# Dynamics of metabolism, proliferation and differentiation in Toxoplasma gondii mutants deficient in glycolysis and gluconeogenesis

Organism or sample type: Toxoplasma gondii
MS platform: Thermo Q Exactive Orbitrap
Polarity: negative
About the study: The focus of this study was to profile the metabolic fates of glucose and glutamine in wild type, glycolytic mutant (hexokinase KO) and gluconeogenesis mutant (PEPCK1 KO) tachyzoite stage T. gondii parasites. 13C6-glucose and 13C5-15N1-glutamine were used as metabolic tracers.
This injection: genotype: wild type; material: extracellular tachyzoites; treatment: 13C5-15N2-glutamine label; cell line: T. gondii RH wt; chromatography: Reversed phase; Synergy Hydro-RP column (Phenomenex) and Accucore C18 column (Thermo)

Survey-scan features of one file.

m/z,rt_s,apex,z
129.975,1085,4.7e4,-
394.970,1085,3.4e4,-
407.188,1086,1.5e5,1
438.300,1086,4.7e4,-
626.340,1086,3.9e4,-
312.172,1086,3.5e4,-
220.965,1086,6.6e4,-
649.337,1086,5.0e4,-
773.535,1086,1.5e5,1
585.306,1086,5.7e4,-
347.927,1086,3.7e4,-
381.174,1086,3.3e5,-
699.498,1086,5.2e4,1
665.293,1086,4.0e4,-
230.900,1086,4.0e4,-
763.542,1086,3.9e4,-
651.569,1086,3.8e4,-
671.467,1086,3.8e4,-
721.506,1087,7.6e4,-
444.891,1087,5.3e4,-
187.060,1087,3.3e4,-
351.158,1087,3.4e4,-
129.018,1087,5.9e4,-
429.244,1087,3.7e4,-
837.542,1087,7.0e4,-
494.306,1087,3.4e4,-
636.829,1088,3.3e4,-
442.894,1088,1.6e5,-
355.959,1088,1.5e5,-
626.557,1088,7.0e4,-
559.922,1088,6.5e4,-
157.011,1088,6.2e4,-
409.236,1088,4.6e4,-
288.953,1088,4.1e4,-
415.915,1088,3.4e4,-
384.935,1088,2.6e5,-
836.539,1088,2.1e5,-
639.534,1088,5.8e4,-
865.576,1088,3.6e4,-
810.528,1088,3.6e4,-
887.564,1089,3.4e5,1
761.535,1089,2.6e5,1
308.916,1089,9.1e4,-
542.336,1089,9.0e4,-
413.918,1089,8.7e4,-
483.273,1089,6.1e4,-
570.838,1089,4.3e4,-
862.554,1089,1.9e5,-
748.523,1089,1.3e5,-
676.306,1089,5.7e4,-
544.266,1089,5.5e4,-
646.858,1089,5.0e4,-
656.887,1089,4.5e4,-
252.852,1089,4.3e4,-
627.910,1089,4.2e4,-
912.570,1089,3.5e4,-
452.923,1089,2.2e5,-
530.303,1089,1.3e5,-
560.300,1089,8.6e4,-
432.865,1089,7.4e4,-
591.464,1089,6.6e4,-
483.903,1089,3.8e4,-
621.335,1089,3.7e4,-
113.988,1089,8.3e4,-
858.680,1089,6.5e4,-
523.288,1090,1.5e5,-
929.539,1090,3.9e4,-
490.825,1090,3.3e4,-
788.547,1090,1.0e5,-
701.513,1090,3.4e4,-
239.060,1090,3.3e4,-
520.911,1090,1.5e5,-
510.882,1090,1.2e5,-
804.577,1090,1.0e5,-
578.870,1090,9.6e4,-
864.570,1090,8.6e4,-
953.538,1090,6.4e4,-
129.018,1090,6.2e4,-
492.347,1090,6.1e4,-
376.903,1090,6.1e4,-
532.300,1090,5.6e4,-
434.863,1090,5.4e4,-
955.551,1090,3.6e4,-
695.466,1090,3.4e4,-
172.940,1090,3.3e4,-
747.520,1091,2.8e5,-
608.319,1091,2.1e5,1
281.249,1091,1.7e5,-
750.538,1091,1.5e5,1
857.676,1091,1.2e5,-
437.268,1091,9.2e4,-
504.271,1091,6.9e4,-
427.174,1091,6.2e4,-
531.306,1091,3.8e4,-
903.523,1091,3.8e4,-
733.504,1091,6.8e4,-
776.553,1091,6.2e4,-
852.575,1091,5.7e4,-
714.846,1091,3.4e4,-
374.907,1091,1.8e5,-
170.943,1091,1.0e5,-
240.929,1091,7.5e4,-
854.592,1091,5.4e4,1
814.562,1091,4.2e4,-
617.881,1091,4.1e4,-
580.868,1091,3.6e4,-
306.919,1091,2.6e5,-
238.931,1091,2.1e5,-
151.995,1091,1.5e5,-
296.890,1091,1.1e5,-
702.322,1091,9.4e4,-
481.905,1091,7.8e4,-
298.887,1091,7.5e4,-
549.893,1091,6.7e4,-
859.690,1091,5.7e4,1
789.550,1091,5.5e4,-
405.886,1091,3.6e4,-
850.561,1092,1.4e5,-
491.934,1092,1.1e5,-
588.899,1092,1.0e5,-
500.853,1092,6.8e4,-
787.552,1092,6.5e4,-
512.880,1092,4.8e4,-
382.181,1092,3.9e4,-
913.581,1092,3.9e4,1
863.564,1092,1.7e5,-
364.878,1092,7.7e4,-
568.841,1092,5.6e4,-
539.864,1092,3.8e4,-
457.239,1092,6.5e4,-
562.389,1092,3.5e4,-
845.677,1093,6.4e4,-
832.608,1093,7.4e4,-
878.593,1093,6.6e4,1
366.875,1093,4.7e4,-
172.957,1093,3.6e4,-
703.326,1093,3.5e4,-
625.336,1093,1.1e5,-
805.580,1093,5.5e4,-
502.851,1093,5.1e4,-
832.664,1093,4.3e4,-
287.039,1093,3.9e4,-
770.309,1093,3.5e4,-
634.335,1094,3.3e5,-
831.597,1094,5.9e4,-
229.916,1094,3.6e4,-
321.211,1094,3.5e4,-
851.564,1094,7.8e4,-
667.309,1094,7.8e4,-
831.661,1094,7.6e4,-
601.328,1094,6.1e4,-
435.252,1094,5.3e4,-
826.562,1094,4.4e4,-
635.338,1094,1.2e5,1
786.530,1094,6.3e4,-
833.611,1094,3.5e4,-
524.302,1095,9.0e4,-
624.304,1095,6.8e4,-
506.324,1095,5.6e4,-
692.293,1095,3.3e4,-
456.237,1095,1.8e5,-
446.209,1095,3.5e4,-
802.562,1095,1.3e5,1
830.593,1095,1.0e5,-
594.379,1095,4.3e4,-
509.289,1096,2.0e5,1
286.862,1096,5.1e4,-
394.891,1096,4.3e4,-
469.215,1096,3.7e4,-
558.315,1097,7.6e4,-
326.903,1097,3.6e4,-
569.367,1097,6.8e4,-
400.148,1097,4.7e4,-
600.325,1097,2.6e5,-
478.294,1097,9.2e4,-
410.177,1097,6.8e4,-
498.180,1098,1.3e5,-
508.209,1098,9.9e4,1
500.177,1098,9.3e4,1
237.091,1098,3.9e4,-
396.891,1099,5.2e4,-
119.946,1099,4.0e4,-
499.183,1099,3.5e4,-
568.361,1100,2.3e5,-
386.862,1100,5.2e4,-
299.919,1101,8.3e4,-
168.986,1101,3.5e4,-
328.904,1101,6.9e4,-
536.300,1101,5.3e4,-
318.875,1101,4.1e4,-
592.363,1101,4.0e4,-
148.949,1102,3.5e4,-
194.905,1102,3.2e4,-
166.891,1103,3.9e4,-
146.965,1104,3.5e4,-
158.978,1104,3.0e5,-
187.941,1104,2.3e5,-
257.919,1104,5.1e4,-
226.966,1104,3.7e4,-
363.876,1104,3.4e4,-
